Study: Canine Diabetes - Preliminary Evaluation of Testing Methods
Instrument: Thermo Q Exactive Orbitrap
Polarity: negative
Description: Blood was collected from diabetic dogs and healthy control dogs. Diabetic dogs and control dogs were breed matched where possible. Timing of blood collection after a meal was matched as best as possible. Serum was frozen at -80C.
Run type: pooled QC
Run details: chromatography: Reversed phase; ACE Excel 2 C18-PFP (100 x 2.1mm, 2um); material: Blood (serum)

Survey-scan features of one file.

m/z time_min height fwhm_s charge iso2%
200.0578 15.42 3.8e4 2 - -
159.0674 15.42 1.6e5 1 - -
186.0784 15.42 1.4e5 1 - -
144.0566 15.42 8.5e4 1 - -
140.0468 15.42 7.0e4 1 - -
202.0734 15.42 6.2e4 1 - -
146.0360 15.42 5.2e4 1 - -
182.0472 15.42 4.2e4 1 - -
131.0444 15.42 3.9e4 1 - -
220.1466 15.44 8.7e4 3 - -
160.0627 15.45 6.4e4 4 - -
146.0551 15.45 4.4e4 4 - -
90.0093 15.45 2.1e5 2 - -
104.0252 15.45 1.7e5 3 - -
123.0564 15.45 1.5e5 3 - -
172.0628 15.45 1.2e5 3 - -
138.0671 15.45 1.1e5 4 - -
175.0624 15.45 1.1e5 3 - -
95.0248 15.45 9.2e4 4 - -
117.0601 15.45 8.5e4 5 - -
162.0672 15.45 8.3e4 2 - -
155.0363 15.45 8.2e4 2 - -
164.0465 15.45 7.6e4 4 - -
187.0623 15.45 7.3e4 2 - -
135.0677 15.45 6.9e4 3 - -
196.0626 15.45 6.7e4 2 - -
113.0354 15.45 6.3e4 2 - -
210.0784 15.45 5.7e4 4 - -
223.7983 15.45 5.1e4 2 - -
127.0513 15.45 4.8e4 4 - -
141.0207 15.45 4.7e4 1 - -
196.9718 15.45 4.7e4 2 - -
93.0092 15.45 4.7e4 3 - -
214.0734 15.45 4.5e4 2 - -
166.0620 15.45 4.5e4 2 - -
204.0888 15.45 4.1e4 2 - -
206.9670 15.45 3.7e4 2 - -
148.0516 15.46 2.2e5 3 - -
171.0675 15.46 1.8e5 3 1 -
191.0572 15.46 1.1e5 3 - -
125.0358 15.46 8.5e4 3 - -
198.0783 15.46 8.4e4 3 - -
173.0828 15.46 6.6e4 3 - -
189.0780 15.46 6.4e4 2 - -
169.0519 15.46 6.3e4 3 - -
170.0470 15.46 5.6e4 2 - -
161.0830 15.46 5.5e4 2 - -
116.7983 15.46 5.0e4 2 - -
213.0892 15.46 5.0e4 1 - -
115.0303 15.46 4.8e4 1 - -
185.0830 15.46 3.9e4 3 - -
137.0354 15.46 3.8e4 2 - -
91.0297 15.46 1.7e5 22 - -
116.9633 15.46 1.4e5 7 - -
147.0674 15.46 1.3e5 4 - -
134.0724 15.46 1.1e5 4 - -
184.0627 15.46 8.6e4 3 - -
82.0293 15.46 6.5e4 4 - -
160.0515 15.46 6.2e4 3 - -
97.0405 15.46 6.2e4 4 - -
133.0407 15.46 5.7e4 2 - -
146.0723 15.46 5.7e4 3 - -
183.0674 15.46 4.7e4 2 - -
156.0566 15.46 4.6e4 4 - -
150.0307 15.46 4.5e4 4 - -
123.0198 15.46 4.3e4 4 - -
159.0309 15.46 4.2e4 2 - -
165.0781 15.46 3.8e4 2 - -
137.0468 15.46 3.7e4 2 - -
179.0573 15.46 3.7e4 3 - -
214.8592 15.46 1.4e5 155 - -
112.0517 15.46 5.0e4 3 - -
89.0142 15.46 4.0e4 2 - -
102.9326 15.47 2.0e5 20 - -
284.8411 15.47 3.7e4 8 - -
80.0249 15.47 5.9e4 4 - -
216.0889 15.47 4.8e4 2 - -
90.0093 15.51 1.8e5 1 - -
116.7954 15.51 8.1e4 4 - -
108.0566 15.51 4.3e4 3 - -
124.0275 15.51 4.2e4 3 - -
117.0625 15.52 6.1e4 4 - -
190.0733 15.52 4.9e4 8 - -
132.0394 15.52 3.7e4 4 - -
109.0041 15.53 3.7e4 6 - -
186.0783 15.53 1.5e5 7 - -
155.0363 15.53 7.8e4 3 - -
173.0466 15.53 6.3e4 1 - -
141.0206 15.53 6.2e4 4 - -
133.0406 15.53 5.9e4 3 - -
187.0623 15.53 5.5e4 4 - -
135.0676 15.53 5.1e4 3 - -
146.0360 15.53 4.9e4 3 - -
161.0831 15.53 4.8e4 3 - -
160.0515 15.53 4.7e4 4 - -
174.0783 15.53 4.4e4 1 - -
204.0888 15.53 3.9e4 2 - -
214.0734 15.53 3.8e4 3 - -
112.0517 15.54 4.5e4 5 - -
900.5805 15.55 6.3e4 26 - -
232.9324 15.55 3.7e4 17 - -
116.9619 15.57 1.6e5 33 - -
198.0783 15.57 1.0e5 2 - -
202.0734 15.57 8.4e4 1 - -
140.0466 15.57 7.1e4 7 - -
216.0889 15.57 5.9e4 3 - -
188.0577 15.57 5.0e4 1 - -
214.0734 15.57 4.8e4 3 - -
185.0828 15.57 4.5e4 2 - -
225.0892 15.57 4.2e4 2 - -
135.0566 15.57 4.1e4 1 - -
228.0891 15.57 3.8e4 1 - -
237.0893 15.57 3.7e4 1 - -
901.5824 15.58 4.5e4 12 - -
116.9636 15.59 1.3e5 2 - -
80.0249 15.59 4.6e4 2 - -
116.7951 15.62 9.1e4 4 - -
117.0604 15.62 1.1e5 2 - -
112.9987 15.63 1.1e5 23 - -
284.8413 15.63 4.0e4 36 - -
240.0595 15.67 1.2e5 3 - -
581.1399 15.67 9.6e4 3 1 -
223.0278 15.67 7.9e4 4 - -
241.0560 15.68 6.6e4 3 - -
135.0678 15.68 4.0e4 2 - -
583.1390 15.68 4.6e4 3 - -
193.9325 15.68 4.1e4 1 - -
91.0216 15.68 4.2e4 3 - -
257.8452 15.69 9.4e4 93 - -
98.9389 15.69 2.1e5 12 - -
219.8533 15.70 6.3e4 124 - -
147.0674 15.70 1.5e5 1 - -
161.0467 15.70 1.1e5 1 - -
184.0627 15.70 9.7e4 2 - -
116.7956 15.70 7.3e4 2 - -
161.0831 15.70 5.8e4 1 - -
196.9719 15.70 5.7e4 2 - -
178.0621 15.70 3.8e4 1 - -
108.0395 15.70 3.7e4 2 - -
148.0516 15.70 2.1e5 1 - -
186.0784 15.70 1.5e5 1 - -
155.0363 15.70 8.1e4 1 - -
198.0783 15.70 8.0e4 1 - -
144.0566 15.70 7.5e4 1 - -
189.0780 15.70 6.6e4 2 - -
169.0519 15.70 6.4e4 2 - -
173.0828 15.70 6.3e4 2 - -
160.0628 15.70 6.1e4 1 - -
173.0466 15.70 5.8e4 1 - -
121.0405 15.70 5.8e4 1 - -
150.0307 15.70 5.6e4 5 - -
190.0734 15.70 5.3e4 2 - -
160.0516 15.70 5.3e4 2 - -
113.0354 15.70 5.0e4 2 - -
146.0361 15.70 4.8e4 1 - -
196.0627 15.70 4.8e4 1 - -
156.0566 15.70 4.7e4 2 - -
170.0471 15.70 4.4e4 2 - -
135.0676 15.70 4.4e4 2 - -
214.0735 15.70 4.1e4 1 - -
147.0311 15.70 4.0e4 1 - -
216.0889 15.70 3.9e4 2 - -
174.0783 15.70 3.8e4 2 - -
96.0564 15.70 3.6e4 1 - -
202.0733 15.71 6.6e4 2 - -
162.0672 15.71 6.1e4 2 - -
141.0207 15.71 5.7e4 3 - -
182.0472 15.71 4.8e4 2 - -
212.0939 15.71 4.4e4 1 - -
117.0631 15.71 4.2e4 1 - -
146.0473 15.71 3.7e4 2 - -
254.8517 15.71 5.4e4 89 - -
90.0093 15.72 1.8e5 2 - -
137.8917 15.73 2.0e5 38 - -
195.9057 15.73 3.7e4 17 - -
185.9159 15.73 9.9e4 173 - -
90.0093 15.74 1.5e5 1 - -
189.0780 15.74 5.7e4 3 - -
127.0513 15.74 4.1e4 4 - -
188.0577 15.76 4.0e4 2 - -
166.0620 15.76 4.0e4 2 - -
110.0440 15.76 3.6e4 2 - -
146.0722 15.76 4.5e4 3 - -
204.0889 15.76 3.8e4 3 - -
169.8340 15.77 1.1e5 141 - -
198.8971 15.78 4.2e4 18 - -
162.9309 15.78 1.8e5 207 - -
89.0141 15.78 5.2e4 2 - -
98.0355 15.78 4.2e4 2 - -
159.0675 15.78 2.4e5 2 - -
104.0252 15.78 2.3e5 1 - -
107.0250 15.78 2.3e5 2 - -
171.0675 15.78 2.2e5 2 1 -
108.0202 15.78 2.2e5 3 - -
91.0297 15.78 2.0e5 6 - -
149.0466 15.78 2.0e5 3 - -
186.0784 15.78 1.9e5 2 - -
147.0674 15.78 1.7e5 2 - -
123.0563 15.78 1.7e5 2 - -
134.0724 15.78 1.4e5 2 - -
175.0623 15.78 1.4e5 2 - -
150.0671 15.78 1.4e5 2 - -
172.0628 15.78 1.3e5 3 - -
158.0470 15.78 1.3e5 2 - -
138.0671 15.78 1.3e5 2 - -
184.0627 15.78 1.3e5 2 - -
155.0363 15.78 1.2e5 2 - -
82.0293 15.78 1.2e5 1 - -
198.0782 15.78 1.2e5 2 - -
120.0203 15.78 1.1e5 2 - -
95.0248 15.78 1.1e5 2 - -
121.0405 15.78 1.1e5 2 - -
119.0248 15.78 1.0e5 5 - -
202.0732 15.78 1.0e5 2 - -
189.0780 15.78 9.6e4 2 - -
164.0465 15.78 9.5e4 3 - -
160.0516 15.78 9.4e4 2 - -
125.0358 15.78 9.1e4 3 - -
140.0466 15.78 9.0e4 2 - -
187.0623 15.78 9.0e4 2 - -
162.0672 15.78 9.0e4 1 - -
177.0781 15.78 8.8e4 2 - -
160.0628 15.78 8.6e4 2 - -
225.0890 15.78 8.4e4 1 - -
80.0249 15.78 8.3e4 1 - -
173.0829 15.78 8.2e4 2 - -
97.0405 15.78 8.2e4 2 - -
113.0354 15.78 8.0e4 3 - -
161.0830 15.78 7.9e4 1 - -
182.0472 15.78 7.6e4 1 - -
169.0518 15.78 7.6e4 3 - -
196.9718 15.78 7.4e4 3 - -
135.0677 15.78 7.4e4 2 - -
146.0359 15.78 7.3e4 2 - -
183.0674 15.78 7.2e4 2 - -
108.0566 15.78 7.2e4 1 - -
173.0466 15.78 7.2e4 2 - -
135.0311 15.78 7.0e4 3 - -
196.0627 15.78 6.9e4 2 - -
170.0471 15.78 6.8e4 2 - -
112.0516 15.78 6.8e4 1 - -
190.0733 15.78 6.8e4 5 - -
210.0783 15.78 6.7e4 2 - -
159.0310 15.78 6.6e4 1 - -
212.0940 15.78 6.4e4 1 - -
82.0406 15.78 6.2e4 4 - -
237.0891 15.78 6.1e4 1 - -
146.0723 15.78 6.0e4 2 - -
213.0893 15.78 6.0e4 1 - -
200.0941 15.78 6.0e4 2 - -
137.0468 15.78 5.9e4 2 - -
147.0309 15.78 5.6e4 1 - -
199.0736 15.78 5.4e4 1 - -
135.0565 15.78 5.3e4 4 - -
214.0734 15.78 5.2e4 2 - -
216.0888 15.78 4.9e4 2 - -
165.0780 15.78 4.7e4 1 - -
98.0244 15.78 4.7e4 5 - -
178.0622 15.78 4.5e4 3 - -
174.0784 15.78 4.4e4 2 - -
185.0830 15.78 4.4e4 2 - -
211.0736 15.78 4.4e4 2 - -
228.0892 15.78 4.3e4 1 - -
152.0463 15.78 4.3e4 2 - -
200.0577 15.78 4.3e4 6 - -
137.0354 15.78 4.1e4 3 - -
201.0780 15.78 4.1e4 2 - -
96.0564 15.78 4.1e4 4 - -
206.9669 15.78 4.0e4 2 - -
156.0314 15.78 4.0e4 1 - -
174.0671 15.78 4.0e4 2 - -
188.0939 15.78 4.0e4 1 - -
181.0519 15.78 4.0e4 1 - -
223.0734 15.78 3.8e4 2 - -
243.0995 15.78 3.6e4 1 - -
193.0729 15.78 3.6e4 3 - -
375.1321 15.80 4.4e4 3 - -
113.9265 15.80 7.0e4 215 - -
158.9407 15.80 4.0e4 7 - -
117.0607 15.83 6.7e4 1 - -
119.9241 15.84 4.5e4 18 - -
98.9389 15.85 2.0e5 4 - -
171.8313 15.85 6.1e4 43 - -
112.9986 15.86 7.9e4 3 - -
141.0207 15.86 6.2e4 2 - -
116.7975 15.87 4.8e4 5 - -
132.0204 15.87 4.0e4 2 - -
144.0316 15.87 3.8e4 4 - -
140.9861 15.88 2.0e5 332 - -
144.0565 15.88 8.7e4 2 - -
169.0519 15.88 7.8e4 2 - -
210.0784 15.88 6.6e4 2 - -
188.0576 15.88 5.9e4 3 - -
160.0516 15.88 4.8e4 5 - -
214.0733 15.88 4.8e4 5 - -
223.0734 15.88 4.7e4 2 - -
131.0444 15.88 4.5e4 3 - -
115.0304 15.88 4.1e4 1 - -
181.0519 15.88 3.9e4 2 - -
188.0943 15.88 3.8e4 1 - -
135.0677 15.89 4.7e4 2 - -
286.8409 15.91 8.7e4 136 - -
220.8489 15.92 1.6e5 187 - -
318.7787 15.92 6.1e4 38 - -
80.0249 15.92 5.3e4 4 - -
90.0093 15.93 2.1e5 2 - -
108.0566 15.93 5.0e4 2 - -
216.0890 15.93 4.2e4 3 - -
275.0112 15.93 4.0e4 2 - -
156.0314 15.93 3.6e4 2 - -
118.9922 15.93 7.6e4 106 - -
176.8591 15.93 5.5e4 40 - -
165.0780 15.94 3.9e4 4 - -
123.9019 15.94 2.3e5 80 - -
162.0673 15.94 6.5e4 1 - -
213.0891 15.94 4.8e4 2 - -
200.0940 15.94 4.6e4 5 - -
166.0620 15.94 3.6e4 2 - -
98.9389 15.95 2.1e5 9 - -
102.9326 15.95 1.9e5 20 - -
174.8634 15.96 1.4e5 173 - -
104.9287 15.96 1.1e5 255 - -
190.0734 15.96 6.0e4 1 - -
132.0205 15.96 4.8e4 1 - -
216.0888 15.97 3.7e4 1 - -
108.0566 15.99 4.7e4 2 - -
196.0628 15.99 5.5e4 1 - -
110.0440 15.99 4.0e4 1 - -
183.0674 16.00 5.3e4 2 - -
200.0579 16.00 4.4e4 1 - -
191.0939 16.00 3.6e4 1 - -
84.0279 16.01 3.8e4 2 - -
258.8447 16.02 4.1e4 4 - -
354.8287 16.02 3.8e4 1 - -
112.9986 16.03 8.7e4 2 - -
116.7958 16.03 5.2e4 2 - -
171.0675 16.04 1.9e5 3 - -
159.0675 16.04 1.8e5 2 - -
107.0250 16.04 1.7e5 5 - -
186.0784 16.04 1.5e5 3 - -
116.9619 16.04 1.5e5 33 - -
147.0674 16.04 1.5e5 2 - -
134.0724 16.04 1.2e5 2 - -
150.0671 16.04 1.2e5 3 - -
138.0672 16.04 1.1e5 3 - -
155.0363 16.04 1.0e5 1 - -
120.0203 16.04 8.8e4 5 - -
202.0732 16.04 8.4e4 3 - -
189.0781 16.04 7.9e4 2 - -
160.0628 16.04 7.4e4 3 - -
140.0467 16.04 6.5e4 3 - -
173.0466 16.04 6.3e4 2 - -
113.0355 16.04 6.3e4 2 - -
169.0518 16.04 6.0e4 3 - -
160.0515 16.04 5.9e4 2 - -
196.9717 16.04 5.9e4 3 - -
108.0566 16.04 5.9e4 2 - -
225.0892 16.04 5.8e4 2 - -
141.0207 16.04 5.6e4 2 - -
210.0783 16.04 5.4e4 1 - -
112.0516 16.04 5.3e4 1 - -
174.0784 16.04 5.1e4 1 - -
214.0734 16.04 4.5e4 1 - -
170.0472 16.04 4.5e4 3 - -
93.0092 16.04 4.2e4 3 - -
123.0199 16.04 4.2e4 1 - -
89.0142 16.04 3.8e4 3 - -
127.0513 16.04 3.7e4 3 - -
135.0566 16.04 3.7e4 1 - -
127.8972 16.04 3.7e4 5 - -
200.0579 16.04 3.7e4 3 - -
191.0938 16.04 3.6e4 2 - -
117.0287 16.04 3.6e4 2 - -
137.0354 16.04 3.7e4 2 - -
148.0516 16.06 2.6e5 2 - -
121.0519 16.06 2.5e5 3 - -
194.9735 16.06 1.6e5 3 - -
116.9633 16.06 1.4e5 11 - -
175.0624 16.06 1.3e5 3 - -
172.0628 16.06 1.2e5 3 - -
198.0783 16.06 1.0e5 2 - -
184.0627 16.06 1.0e5 3 - -
162.0673 16.06 8.3e4 3 - -
177.0781 16.06 7.5e4 2 - -
161.0830 16.06 6.8e4 2 - -
146.0723 16.06 6.3e4 1 - -
131.0439 16.06 5.5e4 1 - -
146.0360 16.06 5.5e4 1 - -
135.0676 16.06 5.4e4 1 - -
183.0673 16.06 5.3e4 1 - -
213.0894 16.06 5.0e4 2 - -
165.0781 16.06 4.9e4 2 - -
188.0577 16.06 4.7e4 7 - -
200.0942 16.06 4.5e4 1 - -
110.0440 16.06 4.4e4 1 - -
159.0310 16.06 4.3e4 5 - -
237.0890 16.06 4.2e4 2 - -
125.9289 16.06 3.8e4 7 - -
199.0737 16.06 3.7e4 1 - -
98.9389 16.07 1.9e5 35 - -
